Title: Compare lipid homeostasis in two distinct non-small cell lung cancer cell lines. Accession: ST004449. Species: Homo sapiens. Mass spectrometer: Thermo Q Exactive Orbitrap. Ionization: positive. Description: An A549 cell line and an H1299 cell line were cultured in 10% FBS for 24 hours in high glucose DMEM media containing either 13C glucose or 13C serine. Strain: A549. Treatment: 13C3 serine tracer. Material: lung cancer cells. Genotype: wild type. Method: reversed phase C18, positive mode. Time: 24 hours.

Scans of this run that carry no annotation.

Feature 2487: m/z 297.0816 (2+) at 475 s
     peak_mz         Int.
-------------------------
     91.0573            3
    266.9986            3
    281.0502           11
    283.0299           19
    299.0610          100

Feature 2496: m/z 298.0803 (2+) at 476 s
     peak_mz         Int.
-------------------------
    267.9971            3
    282.0508            9
    284.0298           17
    300.0613          100

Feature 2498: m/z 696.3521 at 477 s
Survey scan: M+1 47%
     peak_mz         Int.
-------------------------
     60.0557          100

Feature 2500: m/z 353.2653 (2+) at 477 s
     peak_mz         Int.
-------------------------
     54.4757           18
     56.1625           16
     60.6138           17
     61.7626           18
     69.0698           44
     79.6821           20
     83.8278           22
     95.0852           41
     97.1013           27
    109.1012           22
    140.3033           23
    353.2644          100

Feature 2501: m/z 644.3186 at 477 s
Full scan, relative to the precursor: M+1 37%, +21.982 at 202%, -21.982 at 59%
     peak_mz         Int.
-------------------------
     73.0149           19
    104.1067          100
    203.0063           33
    262.0811           26
    487.2794           73
    541.2181           61
    551.2703           26

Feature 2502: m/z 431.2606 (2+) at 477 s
     peak_mz         Int.
-------------------------
     52.2924            6
     73.7817            6
     74.9996            8
     85.2430            6
     91.3868            7
     97.2342            6
     98.9840          100
    101.1112            7
    103.2086            7
    123.0414            9
    126.4309            8
    153.7135            7
    171.6299            7
    249.1917            7
    312.2967           33
    348.7574            7

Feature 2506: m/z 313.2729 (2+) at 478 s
     peak_mz         Int.
-------------------------
     50.3140           10
     51.8933            9
     57.0336           17
     57.0700           69
     59.4080           12
     59.9684           11
     62.9817           15
     63.5690           10
     68.1586           11
     71.0855           63
     72.9184           11
     77.6458           12
     79.0153           12
     80.6213           10
     81.0699           19
     83.0853           19
     85.1009           46
     85.3042           10
     87.5962           11
     88.6072           12
     95.0854           45
     97.1012           15
     98.8238           12
     98.9865           11
    105.1568           12
    109.1005           30
    149.0217           16
    181.0834           32
    299.0610           42
    313.2726          100

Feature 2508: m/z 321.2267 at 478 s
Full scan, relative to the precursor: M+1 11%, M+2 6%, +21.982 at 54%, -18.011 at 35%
     peak_mz         Int.
-------------------------
     53.9072           47
     80.9476           67
     98.9840          100
    103.0999           61
    261.1964           60

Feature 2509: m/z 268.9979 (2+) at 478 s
     peak_mz         Int.
-------------------------
     62.9817            7
    104.9921          100
    186.9949            8

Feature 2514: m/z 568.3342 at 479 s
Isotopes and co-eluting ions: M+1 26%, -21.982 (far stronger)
     peak_mz         Int.
-------------------------
     53.7914            5
     55.1159            5
     55.4713            5
     70.6966            6
     73.5828            6
     78.3841            5
     86.8215            5
     91.9969            6
     98.1520            5
    150.2071            5
    188.7383            6
    200.4599            7
    292.2192            6
    465.2344          100

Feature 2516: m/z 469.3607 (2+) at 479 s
     peak_mz         Int.
-------------------------
     71.8538           14
     77.3165           15
     89.0595          100
    102.8309           17
    127.4362           18
    128.7796           17
    133.0662           18
    133.0856           67
    150.3363           17
    209.8704           19
    216.3202           18
    222.9667           34
    304.9695           29
    308.1209           21
    354.8795           20
    359.0703           22
    469.3591           33
    552.9896           21
    913.2485           22

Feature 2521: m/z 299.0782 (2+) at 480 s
     peak_mz         Int.
-------------------------
    268.9955            3
    283.0484            9
    285.0273           18
    301.0584          100

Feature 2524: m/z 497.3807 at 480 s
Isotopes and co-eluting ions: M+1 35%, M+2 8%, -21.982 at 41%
     peak_mz         Int.
-------------------------
     87.5044           69
    186.0273           81
    215.5406           65
    355.2105           84
    484.6029           82
    497.3786          100

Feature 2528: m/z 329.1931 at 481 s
     peak_mz         Int.
-------------------------
     74.9494            5
     98.9839          100
    123.0416            7
    164.9203           18
    181.0827            7
    183.0622           12
    255.1204           15

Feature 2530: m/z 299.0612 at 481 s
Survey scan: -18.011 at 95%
     peak_mz         Int.
-------------------------
     73.0466            9
     80.9477            7
     91.9983            8
     98.0174            6
    128.9525            9
    215.2147            7
    217.7563            7
    268.9962           25
    283.0498           48
    285.0272          100
    299.0608           50

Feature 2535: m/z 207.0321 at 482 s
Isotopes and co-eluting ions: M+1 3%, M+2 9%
     peak_mz         Int.
-------------------------
     60.0557          100
    118.1141           32
    189.1642           34
    195.0098           38
    207.0315           69

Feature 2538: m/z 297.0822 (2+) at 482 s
     peak_mz         Int.
-------------------------
     91.0572            4
    266.9985            4
    281.0501           10
    283.0297           20
    299.0609          100

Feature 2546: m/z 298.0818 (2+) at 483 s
     peak_mz         Int.
-------------------------
    267.9988            4
    282.0510            9
    284.0302           21
    300.0614          100

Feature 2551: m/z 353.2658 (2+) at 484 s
     peak_mz         Int.
-------------------------
     50.6716            9
     50.9871            9
     51.7951           10
     62.3340           12
     69.0698           22
     83.0854           15
     91.9982           14
    109.1010           16
    120.9461           13
    123.1165           17
    210.7775           13
    240.4456           17
    353.2658          100
    365.2857           15

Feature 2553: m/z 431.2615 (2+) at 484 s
     peak_mz         Int.
-------------------------
     74.9998            8
     75.5835            5
     76.9472            5
     91.9975            6
     94.2922            7
     98.9841          100
    114.7775            6
    116.9624            7
    161.3326            8
    177.1351            7
    181.0240            7
    209.0770            9
    209.8594            6
    312.2942           13

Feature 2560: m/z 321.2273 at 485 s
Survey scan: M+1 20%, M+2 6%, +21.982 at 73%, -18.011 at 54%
     peak_mz         Int.
-------------------------
     80.9474           76
     91.9463           43
     98.9839          100
    123.9259           45
    151.0421           50
    158.8408           42
    272.7132           49

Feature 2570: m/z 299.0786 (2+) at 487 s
     peak_mz         Int.
-------------------------
    227.0394            3
    268.9952            3
    283.0482            8
    285.0272           21
    301.0586          100

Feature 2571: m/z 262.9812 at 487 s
     peak_mz         Int.
-------------------------
    221.5196           59
    245.2267           77
    262.9804          100

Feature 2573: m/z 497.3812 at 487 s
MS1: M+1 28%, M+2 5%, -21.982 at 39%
     peak_mz         Int.
-------------------------
    168.8397           62
    214.8902           73
    237.9134           56
    240.2014           65
    278.1853           76
    492.1812           70
    497.3781          100

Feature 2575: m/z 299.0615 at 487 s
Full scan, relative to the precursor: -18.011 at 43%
     peak_mz         Int.
-------------------------
     73.0468           14
     89.0430            5
     91.0568           12
     91.9972            9
     93.0233            6
    164.9203            6
    267.0176            7
    268.9962           19
    283.0484           46
    285.0278          100
    299.0624           23

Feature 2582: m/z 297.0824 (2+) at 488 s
     peak_mz         Int.
-------------------------
     91.0571            3
    266.9983            4
    281.0503            9
    283.0298           20
    299.0610          100

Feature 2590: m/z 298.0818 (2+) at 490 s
     peak_mz         Int.
-------------------------
    267.9986            4
    282.0508            8
    284.0304           19
    300.0615          100

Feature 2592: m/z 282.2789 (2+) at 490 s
     peak_mz         Int.
-------------------------
     57.0701            5
     69.0698            8
     71.0854            3
     81.0696            4
     83.0854           10
     95.0853            5
     97.1010            8
    109.1009            4
    111.1165            4
    114.0908            4
    135.1168            5
    149.1323            4
    247.2419            5
    267.9987            4
    282.2779           12
    284.0302           23
    300.0614          100

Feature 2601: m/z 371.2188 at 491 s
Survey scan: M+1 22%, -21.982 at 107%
     peak_mz         Int.
-------------------------
     73.0469            3
     91.0571            5
    101.0597            5
    109.0607            3
    111.0436            3
    120.0790            2
    129.0533            3
    171.0047            3
    186.1985            3
    198.0783            3
    268.2634            4
    271.8177            2
    273.1082            6
    285.0075            4
    287.1219            3
    355.0633            3
    371.2180          100

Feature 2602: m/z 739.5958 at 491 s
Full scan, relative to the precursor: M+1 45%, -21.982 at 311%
     peak_mz         Int.
-------------------------
     87.9461            7
     89.0910            6
    235.0859            7
    356.2495            8
    614.5876            8
    739.5941          100

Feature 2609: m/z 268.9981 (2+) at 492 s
     peak_mz         Int.
-------------------------
     62.9817            7
     81.0698            4
     93.0697            4
     95.0853            5
    104.9921          100
    186.9957            7

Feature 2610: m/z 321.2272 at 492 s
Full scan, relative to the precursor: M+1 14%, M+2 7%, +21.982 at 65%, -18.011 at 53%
     peak_mz         Int.
-------------------------
     56.9249           31
     80.9477           61
     98.9840          100
    104.9928           48
    215.2213           45

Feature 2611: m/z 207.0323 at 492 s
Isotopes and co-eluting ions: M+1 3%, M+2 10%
     peak_mz         Int.
-------------------------
     60.0557          100
     62.9818           60
     64.9772           62
     75.9580           59
     91.0546           74
    105.0694           86
    116.9867           59
    185.8507           63
    207.0318           96

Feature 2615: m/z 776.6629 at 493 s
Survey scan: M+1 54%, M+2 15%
     peak_mz         Int.
-------------------------
     60.0556          100
     81.8858           10
    142.1145           11
    166.1431           12
    573.4267           12
    605.0508           11

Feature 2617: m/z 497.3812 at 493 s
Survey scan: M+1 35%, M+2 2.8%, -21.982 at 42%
     peak_mz         Int.
-------------------------
     53.7672           46
     54.5764           49
     54.8272           52
     56.1889           46
     58.8935           51
     64.2661           51
     72.7298           51
     78.2929           55
    497.3824          100

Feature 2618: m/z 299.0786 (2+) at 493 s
     peak_mz         Int.
-------------------------
    268.9965            4
    283.0485           11
    285.0273           20
    301.0586          100

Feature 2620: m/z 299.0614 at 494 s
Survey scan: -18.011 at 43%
     peak_mz         Int.
-------------------------
     62.9818            6
     73.0466            9
     76.9702            5
     91.0572           12
    134.1178            4
    164.9209            6
    227.0390            6
    268.9960           23
    283.0474           43
    285.0276          100
    299.0599           22

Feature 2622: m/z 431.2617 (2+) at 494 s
     peak_mz         Int.
-------------------------
     50.1979            7
     51.4096            5
     55.7071            6
     57.0965            5
     81.0249            7
     98.9841          100
    101.6536            7
    123.0413            8
    128.9538            9
    131.1031            8
    208.9521           12
    211.6871            8
    219.1030            7
    265.7009            7
    344.2052            9
    357.1473            9
    382.7642            7
    397.6742            7
    406.4896            7
    435.1304            9

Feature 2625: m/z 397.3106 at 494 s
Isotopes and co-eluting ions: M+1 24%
     peak_mz         Int.
-------------------------
     62.9817           25
     69.0446           41
     81.0698           34
    130.9960           26
    154.1219           35
    164.9201           31
    178.0172           30
    272.0128           27
    355.7487           30
    361.1565           33
    379.3127          100
    397.3123           95

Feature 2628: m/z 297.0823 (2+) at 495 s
     peak_mz         Int.
-------------------------
     91.0572            3
    266.9982            3
    281.0500            9
    283.0296           19
    299.0608          100
